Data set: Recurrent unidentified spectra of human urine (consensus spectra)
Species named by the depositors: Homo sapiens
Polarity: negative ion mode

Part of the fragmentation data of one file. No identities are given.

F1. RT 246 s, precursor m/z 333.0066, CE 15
++++ [50-100%]	172.9913
++ [4-15%]	333.0063

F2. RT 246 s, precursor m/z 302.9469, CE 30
++++ [50-100%]	96.9594, 182.9962
++ [4-15%]	110.0241

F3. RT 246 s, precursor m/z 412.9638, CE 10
++++ [50-100%]	333.0054
+++ [15-50%]	216.9812
++ [4-15%]	412.9647, 172.9912, 367.0648

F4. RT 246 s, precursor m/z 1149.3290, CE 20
++++ [50-100%]	469.1654
+++ [15-50%]	760.2615, 96.9574
++ [4-15%]	470.1691, 761.2677, 388.0529

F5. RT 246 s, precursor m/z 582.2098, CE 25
++++ [50-100%]	96.9585
+++ [15-50%]	386.7586
++ [4-15%]	384.7600

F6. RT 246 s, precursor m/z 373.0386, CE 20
++++ [50-100%]	96.9592
++ [4-15%]	274.8240

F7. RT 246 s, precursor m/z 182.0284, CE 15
++++ [50-100%]	182.0281
+ [0-4%]	140.0176

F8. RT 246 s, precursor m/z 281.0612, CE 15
++++ [50-100%]	281.0604
+ [0-4%]	237.9632, 201.1032, 265.9563

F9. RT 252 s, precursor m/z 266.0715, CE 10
++++ [50-100%]	266.0706
+ [0-4%]	180.0125, 124.0073

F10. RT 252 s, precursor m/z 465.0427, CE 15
++++ [50-100%]	172.9914

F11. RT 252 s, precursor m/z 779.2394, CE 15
++++ [50-100%]	488.1412
+++ [15-50%]	308.0778
++ [4-15%]	628.1734, 290.0884

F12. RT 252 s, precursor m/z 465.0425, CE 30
++++ [50-100%]	172.9913
++ [4-15%]	93.0344

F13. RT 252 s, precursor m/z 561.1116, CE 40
++++ [50-100%]	182.0281, 204.0101
+++ [15-50%]	291.0426

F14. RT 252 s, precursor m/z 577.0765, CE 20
++++ [50-100%]	394.0393, 577.0747
+++ [15-50%]	490.0428, 182.0281
++ [4-15%]	269.0604, 307.0065

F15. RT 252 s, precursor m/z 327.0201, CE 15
++++ [50-100%]	291.0424
++ [4-15%]	182.0281, 269.0605, 327.0188

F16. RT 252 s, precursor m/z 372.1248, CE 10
++++ [50-100%]	372.1237
++ [4-15%]	284.9515
+ [0-4%]	120.0123, 251.1039, 285.0915, 328.1339, 207.1139, 240.9614

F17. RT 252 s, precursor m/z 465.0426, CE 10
++++ [50-100%]	172.9913
++ [4-15%]	465.0407

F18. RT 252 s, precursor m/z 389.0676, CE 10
++++ [50-100%]	389.0664
+ [0-4%]	172.9913, 96.9599, 372.0400, 316.9426

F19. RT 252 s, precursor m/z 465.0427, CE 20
++++ [50-100%]	172.9913

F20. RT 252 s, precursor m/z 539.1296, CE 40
++++ [50-100%]	182.0281

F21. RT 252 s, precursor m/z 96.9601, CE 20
++++ [50-100%]	96.9600
++ [4-15%]	78.9589
+ [0-4%]	79.9572

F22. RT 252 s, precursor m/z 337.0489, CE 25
++++ [50-100%]	291.0423, 204.0100
+++ [15-50%]	182.0281
++ [4-15%]	250.0032

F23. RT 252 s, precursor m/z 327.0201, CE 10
++++ [50-100%]	291.0424
+++ [15-50%]	327.0191
++ [4-15%]	269.0604

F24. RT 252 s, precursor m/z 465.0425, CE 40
++++ [50-100%]	172.9913
+++ [15-50%]	93.0344

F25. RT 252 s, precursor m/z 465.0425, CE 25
++++ [50-100%]	172.9913

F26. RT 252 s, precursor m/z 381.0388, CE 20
++++ [50-100%]	291.0424, 88.9879
+++ [15-50%]	182.0281, 204.0101
++ [4-15%]	269.0605

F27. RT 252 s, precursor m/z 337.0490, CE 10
++++ [50-100%]	291.0424

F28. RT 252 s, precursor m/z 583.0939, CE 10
++++ [50-100%]	291.0423, 583.0910
+++ [15-50%]	269.0604
++ [4-15%]	563.0861, 313.0247, 182.0281

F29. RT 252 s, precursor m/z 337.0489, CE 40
++++ [50-100%]	204.0101
++ [4-15%]	182.0281, 181.0203, 222.0082

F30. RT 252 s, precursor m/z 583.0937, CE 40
++++ [50-100%]	204.0101
+++ [15-50%]	291.0424, 182.0281, 313.0247
++ [4-15%]	269.0348
